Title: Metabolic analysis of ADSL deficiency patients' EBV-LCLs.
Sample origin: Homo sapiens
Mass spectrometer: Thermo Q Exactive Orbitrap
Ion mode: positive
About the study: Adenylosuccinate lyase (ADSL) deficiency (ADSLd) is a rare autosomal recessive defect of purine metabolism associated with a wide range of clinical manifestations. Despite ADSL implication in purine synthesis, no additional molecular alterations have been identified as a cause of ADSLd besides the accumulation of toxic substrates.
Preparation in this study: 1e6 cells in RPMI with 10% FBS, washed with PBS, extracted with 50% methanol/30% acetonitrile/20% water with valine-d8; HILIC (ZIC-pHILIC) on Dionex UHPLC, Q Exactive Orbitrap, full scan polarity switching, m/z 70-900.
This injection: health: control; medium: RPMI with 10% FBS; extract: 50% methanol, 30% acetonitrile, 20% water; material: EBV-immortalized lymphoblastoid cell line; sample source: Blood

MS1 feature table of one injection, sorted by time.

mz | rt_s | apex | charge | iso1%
140.068 | 1074 | 2.2e5 | - | -
349.183 | 1074 | 1.4e5 | - | -
352.984 | 1074 | 1.1e5 | - | -
437.236 | 1074 | 9.4e4 | - | -
270.894 | 1074 | 8.8e4 | - | -
215.125 | 1075 | 5.1e5 | - | -
168.937 | 1075 | 3.2e5 | - | -
186.912 | 1075 | 3.2e5 | - | -
166.975 | 1075 | 2.7e5 | - | -
173.078 | 1075 | 2.4e5 | - | -
256.059 | 1075 | 2.4e5 | - | -
266.897 | 1075 | 1.7e5 | - | -
152.948 | 1075 | 1.6e5 | - | -
305.157 | 1075 | 1.2e5 | - | -
296.052 | 1075 | 1.2e5 | - | -
242.914 | 1075 | 1.1e5 | - | -
201.110 | 1075 | 1.1e5 | - | -
393.209 | 1075 | 1.0e5 | - | -
208.002 | 1075 | 8.7e4 | - | -
226.904 | 1076 | 3.9e5 | - | -
273.167 | 1076 | 3.3e5 | - | -
128.975 | 1076 | 1.5e5 | - | -
252.025 | 1076 | 1.4e5 | - | -
229.141 | 1076 | 1.3e5 | - | -
129.052 | 1076 | 1.2e5 | - | -
374.858 | 1077 | 2.6e5 | - | -
226.937 | 1077 | 1.9e5 | - | -
236.933 | 1077 | 1.8e5 | - | -
414.850 | 1077 | 1.7e5 | - | -
206.943 | 1077 | 1.0e5 | - | -
128.945 | 1079 | 5.6e5 | - | -
128.963 | 1079 | 3.6e5 | - | -
252.922 | 1079 | 1.5e5 | - | -
168.933 | 1079 | 1.4e5 | - | -
128.912 | 1080 | 6.6e5 | - | -
348.990 | 1080 | 3.4e5 | - | -
466.887 | 1080 | 2.5e5 | - | -
464.856 | 1080 | 2.5e5 | - | -
359.922 | 1080 | 2.2e5 | - | -
739.814 | 1080 | 2.1e5 | - | -
292.908 | 1080 | 1.9e5 | - | -
759.321 | 1080 | 1.7e5 | - | -
235.017 | 1080 | 1.5e5 | - | -
644.338 | 1080 | 8.3e4 | - | -
842.803 | 1081 | 7.1e5 | - | -
128.993 | 1081 | 7.1e5 | - | -
398.885 | 1081 | 5.9e5 | - | -
296.912 | 1081 | 3.5e5 | - | -
142.967 | 1081 | 2.4e5 | - | -
488.869 | 1081 | 2.4e5 | - | -
801.314 | 1081 | 2.0e5 | - | -
443.904 | 1081 | 2.0e5 | - | -
320.243 | 1081 | 2.0e5 | - | -
253.059 | 1081 | 1.6e5 | - | -
84.963 | 1081 | 8.1e4 | - | -
758.820 | 1082 | 8.0e5 | - | -
853.794 | 1082 | 5.6e5 | - | -
873.803 | 1082 | 4.3e5 | - | -
157.084 | 1082 | 4.2e5 | - | -
696.820 | 1082 | 3.4e5 | - | -
350.987 | 1082 | 2.9e5 | - | -
590.856 | 1082 | 2.6e5 | - | -
612.837 | 1082 | 2.3e5 | - | -
843.303 | 1082 | 2.2e5 | - | -
526.831 | 1082 | 2.0e5 | - | -
106.046 | 1082 | 1.9e5 | - | -
634.821 | 1082 | 1.6e5 | - | -
579.865 | 1082 | 1.6e5 | - | -
675.340 | 1082 | 1.4e5 | - | -
823.295 | 1082 | 8.1e4 | - | -
769.812 | 1084 | 8.3e5 | - | -
354.895 | 1084 | 7.3e5 | - | -
104.008 | 1084 | 7.2e5 | - | -
811.803 | 1084 | 6.8e5 | - | -
727.821 | 1084 | 6.8e5 | - | -
658.774 | 1084 | 6.7e5 | - | -
760.793 | 1084 | 6.5e5 | - | -
102.974 | 1084 | 5.8e5 | - | -
782.775 | 1084 | 5.1e5 | - | -
685.829 | 1084 | 5.1e5 | - | -
780.802 | 1084 | 3.7e5 | - | -
895.785 | 1084 | 3.3e5 | - | -
707.811 | 1084 | 2.7e5 | - | -
764.737 | 1084 | 2.6e5 | - | -
742.757 | 1084 | 2.5e5 | - | -
826.738 | 1084 | 2.5e5 | - | -
253.962 | 1084 | 2.5e5 | - | -
302.905 | 1084 | 2.2e5 | - | -
833.785 | 1084 | 2.2e5 | - | -
749.801 | 1084 | 2.1e5 | - | -
698.766 | 1084 | 2.0e5 | - | -
656.801 | 1084 | 2.0e5 | - | -
686.331 | 1084 | 9.4e4 | - | -
687.802 | 1084 | 8.1e4 | - | -
212.033 | 1085 | 9.4e5 | - | -
674.838 | 1085 | 7.2e5 | - | -
592.803 | 1085 | 6.8e5 | - | -
705.839 | 1085 | 6.5e5 | - | -
643.838 | 1085 | 6.2e5 | - | -
186.957 | 1085 | 5.8e5 | - | -
720.775 | 1085 | 5.6e5 | - | -
804.757 | 1085 | 4.7e5 | - | -
747.830 | 1085 | 4.5e5 | - | -
663.848 | 1085 | 4.1e5 | - | -
789.821 | 1085 | 4.0e5 | - | -
601.847 | 1085 | 4.0e5 | - | -
831.812 | 1085 | 3.5e5 | - | -
864.784 | 1085 | 3.0e5 | - | -
227.125 | 1085 | 2.7e5 | - | -
844.775 | 1085 | 2.6e5 | - | -
621.856 | 1085 | 2.5e5 | - | -
292.921 | 1085 | 2.4e5 | - | -
623.828 | 1085 | 2.2e5 | - | -
791.793 | 1085 | 2.1e5 | - | -
665.820 | 1085 | 2.0e5 | - | -
559.856 | 1085 | 1.9e5 | - | -
728.321 | 1085 | 1.8e5 | - | -
717.330 | 1085 | 1.7e5 | - | -
581.838 | 1085 | 1.6e5 | - | -
248.931 | 1085 | 1.6e5 | - | -
813.774 | 1085 | 8.4e4 | - | -
420.867 | 1086 | 8.8e5 | - | -
128.970 | 1086 | 6.7e5 | - | -
168.939 | 1086 | 5.3e5 | - | -
185.115 | 1086 | 4.9e5 | - | -
168.956 | 1086 | 1.9e5 | - | -
234.934 | 1086 | 1.7e5 | - | -
128.972 | 1087 | 3.4e5 | - | -
128.996 | 1087 | 3.1e5 | - | -
308.886 | 1087 | 3.0e5 | - | -
819.788 | 1087 | 1.9e5 | - | -
275.940 | 1087 | 1.6e5 | - | -
593.832 | 1087 | 1.5e5 | - | -
168.885 | 1087 | 1.1e5 | - | -
268.893 | 1089 | 5.0e5 | - | -
766.807 | 1089 | 2.9e5 | - | -
850.789 | 1089 | 2.6e5 | - | -
779.833 | 1089 | 2.3e5 | 1 | 59
171.099 | 1089 | 2.0e5 | - | -
735.807 | 1089 | 1.9e5 | - | -
892.780 | 1089 | 1.9e5 | - | -
190.954 | 1089 | 1.7e5 | - | -
350.230 | 1089 | 1.6e5 | - | -
682.825 | 1089 | 1.5e5 | - | -
128.946 | 1090 | 5.5e5 | - | -
568.785 | 1090 | 3.1e5 | - | -
608.802 | 1090 | 2.9e5 | - | -
754.785 | 1090 | 2.6e5 | - | -
149.117 | 1090 | 2.2e5 | - | -
808.799 | 1090 | 2.1e5 | - | -
234.956 | 1090 | 1.9e5 | - | -
652.766 | 1090 | 1.6e5 | - | -
714.766 | 1090 | 1.4e5 | - | -
168.927 | 1090 | 1.3e5 | - | -
502.839 | 1091 | 8.0e5 | - | -
648.821 | 1091 | 7.3e5 | - | -
462.820 | 1091 | 6.0e5 | - | -
732.803 | 1091 | 5.8e5 | - | -
710.822 | 1091 | 5.8e5 | - | -
586.821 | 1091 | 5.1e5 | - | -
816.786 | 1091 | 4.7e5 | - | -
670.803 | 1091 | 4.1e5 | - | -
524.821 | 1091 | 3.9e5 | - | -
502.813 | 1091 | 2.9e5 | - | -
692.784 | 1091 | 2.7e5 | - | -
630.785 | 1091 | 2.1e5 | - | -
186.944 | 1091 | 2.0e5 | - | -
84.911 | 1091 | 1.3e5 | - | -
713.826 | 1091 | 1.2e5 | - | -
440.839 | 1092 | 6.3e5 | - | -
626.840 | 1092 | 5.7e5 | - | -
794.803 | 1092 | 2.8e5 | - | -
546.803 | 1092 | 2.5e5 | - | -
436.841 | 1092 | 2.0e5 | - | -
358.854 | 1092 | 1.5e5 | - | -
199.094 | 1092 | 9.1e4 | - | -
257.136 | 1092 | 8.7e4 | - | -
736.748 | 1092 | 8.2e4 | - | -
201.110 | 1092 | 8.2e4 | - | -
374.893 | 1094 | 5.5e5 | - | -
458.875 | 1094 | 4.5e5 | - | -
330.877 | 1094 | 2.9e5 | 3 | 31
374.867 | 1094 | 1.8e5 | - | -
180.964 | 1094 | 1.7e5 | - | -
832.758 | 1094 | 1.3e5 | - | -
560.829 | 1094 | 1.1e5 | - | -
537.166 | 1094 | 9.1e4 | - | -
412.822 | 1095 | 4.5e5 | - | -
580.813 | 1095 | 3.7e5 | - | -
664.795 | 1095 | 3.4e5 | - | -
456.813 | 1095 | 3.0e5 | - | -
228.007 | 1095 | 2.5e5 | - | -
602.795 | 1095 | 2.0e5 | - | -
478.794 | 1095 | 1.9e5 | - | -
642.813 | 1095 | 1.9e5 | - | -
726.795 | 1095 | 1.8e5 | - | -
686.778 | 1095 | 1.7e5 | - | -
748.778 | 1095 | 1.6e5 | - | -
284.867 | 1095 | 1.6e5 | - | -
242.879 | 1095 | 1.3e5 | - | -
96.957 | 1095 | 1.3e5 | - | -
540.795 | 1095 | 1.3e5 | - | -
810.776 | 1095 | 9.2e4 | - | -
220.897 | 1095 | 8.0e4 | - | -
412.848 | 1096 | 8.0e5 | - | -
372.830 | 1096 | 7.6e5 | - | -
558.831 | 1096 | 6.5e5 | - | -
290.910 | 1096 | 5.1e5 | - | -
434.831 | 1096 | 4.6e5 | - | -
496.831 | 1096 | 4.1e5 | - | -
518.813 | 1096 | 2.9e5 | - | -
308.856 | 1096 | 2.8e5 | - | -
474.849 | 1096 | 2.6e5 | - | -
270.900 | 1096 | 1.5e5 | - | -
494.768 | 1096 | 1.4e5 | - | -
680.769 | 1096 | 1.4e5 | - | -
764.750 | 1096 | 1.2e5 | - | -
374.827 | 1096 | 1.1e5 | - | -
742.768 | 1096 | 9.7e4 | - | -
185.954 | 1096 | 9.4e4 | - | -
230.908 | 1096 | 9.0e4 | - | -
226.910 | 1096 | 8.9e4 | - | -
122.946 | 1098 | 5.7e5 | - | -
80.954 | 1098 | 4.3e5 | - | -
596.787 | 1098 | 2.3e5 | - | -
450.805 | 1098 | 2.2e5 | - | -
390.867 | 1098 | 2.2e5 | - | -
240.886 | 1098 | 2.1e5 | - | -
180.904 | 1098 | 2.1e5 | - | -
352.846 | 1098 | 1.8e5 | - | -
428.797 | 1098 | 1.7e5 | - | -
534.786 | 1098 | 1.4e5 | - | -
246.882 | 1098 | 1.3e5 | - | -
472.787 | 1098 | 1.2e5 | - | -
322.832 | 1099 | 9.2e5 | - | -
244.884 | 1099 | 7.8e5 | - | -
284.876 | 1099 | 6.9e5 | - | -
428.822 | 1099 | 5.4e5 | - | -
574.805 | 1099 | 3.9e5 | - | -
388.804 | 1099 | 3.7e5 | - | -
306.884 | 1099 | 3.2e5 | - | -
218.896 | 1099 | 3.2e5 | - | -
512.805 | 1099 | 3.0e5 | - | -
330.864 | 1099 | 2.2e5 | - | -
324.830 | 1099 | 1.6e5 | - | -
612.761 | 1099 | 1.6e5 | - | -
286.874 | 1099 | 1.1e5 | - | -
160.922 | 1099 | 1.0e5 | - | -
696.743 | 1099 | 9.8e4 | - | -
202.918 | 1099 | 8.1e4 | - | -
366.822 | 1100 | 8.0e5 | - | -
590.779 | 1100 | 3.1e5 | - | -
178.903 | 1100 | 2.3e5 | - | -
406.841 | 1100 | 2.2e5 | - | -
490.823 | 1100 | 2.1e5 | - | -
346.838 | 1100 | 1.9e5 | - | -
528.779 | 1100 | 1.9e5 | - | -
404.778 | 1100 | 1.9e5 | - | -
300.850 | 1100 | 1.8e5 | - | -
368.820 | 1100 | 1.4e5 | - | -
430.820 | 1100 | 1.2e5 | - | -
466.778 | 1100 | 1.2e5 | - | -
658.787 | 1100 | 1.1e5 | - | -
550.760 | 1100 | 1.1e5 | - | -
324.857 | 1100 | 1.0e5 | - | -
592.777 | 1100 | 1.0e5 | - | -
674.759 | 1100 | 8.4e4 | - | -
444.770 | 1100 | 8.1e4 | - | -
382.796 | 1101 | 4.5e5 | - | -
444.796 | 1101 | 4.2e5 | - | -
338.806 | 1101 | 4.2e5 | - | -
384.794 | 1101 | 1.6e5 | - | -
164.898 | 1101 | 1.5e5 | - | -
446.794 | 1101 | 1.3e5 | - | -
300.841 | 1101 | 1.3e5 | - | -
158.922 | 1101 | 1.3e5 | - | -
340.804 | 1101 | 1.0e5 | - | -
409.183 | 1101 | 8.0e4 | - | -
344.840 | 1103 | 9.2e5 | - | -
218.866 | 1103 | 7.0e5 | - | -
360.814 | 1103 | 6.5e5 | - | -
300.812 | 1103 | 4.3e5 | - | -
79.990 | 1103 | 2.7e5 | - | -
262.856 | 1103 | 2.5e5 | - | -
506.797 | 1103 | 2.1e5 | - | -
196.878 | 1103 | 1.5e5 | - | -
628.735 | 1103 | 1.3e5 | - | -
219.930 | 1103 | 1.3e5 | - | -
544.753 | 1103 | 1.1e5 | - | -
212.852 | 1103 | 1.1e5 | - | -
365.157 | 1103 | 9.3e4 | - | -
317.115 | 1103 | 8.1e4 | - | -
644.708 | 1103 | 8.1e4 | - | -
276.832 | 1104 | 7.0e5 | - | -
232.842 | 1104 | 5.9e5 | - | -
138.920 | 1104 | 5.1e5 | - | -
322.858 | 1104 | 4.1e5 | - | -
314.787 | 1104 | 3.2e5 | - | -
376.788 | 1104 | 2.9e5 | - | -
460.770 | 1104 | 2.8e5 | - | -
338.832 | 1104 | 2.4e5 | - | -
234.870 | 1104 | 2.4e5 | - | -
606.753 | 1104 | 2.3e5 | - | -
278.830 | 1104 | 2.0e5 | - | -
398.770 | 1104 | 2.0e5 | - | -
362.812 | 1104 | 2.0e5 | - | -
174.896 | 1104 | 2.0e5 | - | -
422.815 | 1104 | 1.8e5 | - | -
234.840 | 1104 | 1.8e5 | - | -
354.780 | 1104 | 1.7e5 | - | -
160.907 | 1104 | 1.5e5 | - | -
522.771 | 1104 | 1.4e5 | - | -
316.786 | 1104 | 1.3e5 | - | -
140.918 | 1104 | 1.2e5 | - | -
462.768 | 1104 | 1.1e5 | - | -
438.788 | 1104 | 1.0e5 | - | -
340.830 | 1104 | 9.8e4 | - | -
156.946 | 1104 | 8.7e4 | - | -
560.726 | 1104 | 8.4e4 | - | -
180.872 | 1105 | 2.4e5 | - | -
194.877 | 1105 | 2.3e5 | - | -
250.843 | 1105 | 1.4e5 | - | -
622.726 | 1105 | 1.2e5 | - | -
316.815 | 1105 | 1.1e5 | - | -
378.786 | 1105 | 9.8e4 | - | -
400.768 | 1105 | 8.6e4 | - | -
98.984 | 1106 | 2.8e5 | - | -
243.981 | 1106 | 2.7e5 | - | -
368.958 | 1106 | 1.4e5 | - | -
288.007 | 1106 | 9.6e4 | - | -
277.095 | 1108 | 4.3e5 | 1 | 14
232.040 | 1108 | 4.2e5 | - | -
366.961 | 1108 | 3.8e5 | - | -
252.049 | 1108 | 3.8e5 | - | -
255.063 | 1108 | 3.1e5 | - | -
153.958 | 1108 | 1.9e5 | - | -
156.042 | 1108 | 1.8e5 | - | -
198.923 | 1108 | 1.6e5 | - | -
231.099 | 1108 | 1.2e5 | - | -
710.364 | 1108 | 8.8e4 | - | -
112.931 | 1108 | 8.0e4 | - | -
364.964 | 1109 | 3.8e5 | - | -
242.042 | 1109 | 9.5e4 | - | -
251.054 | 1110 | 3.1e5 | - | -
98.984 | 1113 | 2.9e5 | - | -
421.174 | 1113 | 1.3e5 | - | -
139.050 | 1113 | 7.9e4 | - | -
828.423 | 1118 | 1.0e5 | - | -
828.588 | 1118 | 8.5e4 | - | -
212.106 | 1119 | 1.3e5 | - | -
284.867 | 1119 | 7.9e4 | - | -
290.884 | 1120 | 1.7e5 | - | -
167.082 | 1122 | 9.2e4 | - | -
334.874 | 1123 | 1.4e5 | - | -
98.984 | 1128 | 3.9e5 | - | -
709.791 | 1128 | 2.0e5 | - | -
173.079 | 1128 | 1.0e5 | - | -
828.089 | 1129 | 1.1e5 | - | -
827.921 | 1129 | 8.8e4 | - | -
212.128 | 1130 | 1.0e5 | - | -
621.444 | 1130 | 9.7e4 | - | -
141.114 | 1132 | 2.6e5 | - | -
184.073 | 1132 | 1.1e5 | - | -
318.900 | 1133 | 2.3e5 | - | -
340.882 | 1133 | 1.1e5 | - | -
526.883 | 1133 | 8.5e4 | - | -
175.119 | 1134 | 1.0e5 | - | -
380.900 | 1137 | 1.2e5 | - | -
139.050 | 1138 | 1.0e5 | - | -
710.221 | 1140 | 1.2e5 | - | -
828.255 | 1143 | 1.2e5 | - | -
274.910 | 1145 | 3.0e5 | - | -
235.913 | 1145 | 8.4e4 | - | -
402.882 | 1146 | 9.0e4 | - | -
266.897 | 1146 | 8.5e4 | - | -
98.984 | 1149 | 4.0e5 | - | -
160.181 | 1150 | 1.6e5 | - | -
710.078 | 1151 | 1.5e5 | - | -
145.134 | 1151 | 1.0e5 | - | -
139.050 | 1151 | 9.7e4 | - | -
226.937 | 1152 | 1.1e5 | - | -
111.067 | 1152 | 9.1e4 | - | -
308.886 | 1154 | 1.7e5 | - | -
225.135 | 1154 | 8.6e4 | - | -
98.984 | 1158 | 4.2e5 | - | -
292.908 | 1159 | 9.1e4 | - | -
135.102 | 1162 | 3.2e5 | - | -
142.948 | 1162 | 2.0e5 | - | -
204.922 | 1165 | 1.0e5 | - | -
139.050 | 1167 | 1.0e5 | - | -
140.021 | 1169 | 1.3e5 | - | -
621.444 | 1169 | 8.6e4 | - | -
167.082 | 1170 | 9.8e4 | - | -
709.934 | 1172 | 1.8e5 | - | -
215.164 | 1176 | 9.4e4 | - | -
98.984 | 1178 | 4.4e5 | - | -
260.880 | 1179 | 8.8e4 | - | -
348.029 | 1181 | 1.7e5 | - | -
235.137 | 1181 | 8.4e4 | - | -
72.081 | 1183 | 7.6e5 | 1 | 5
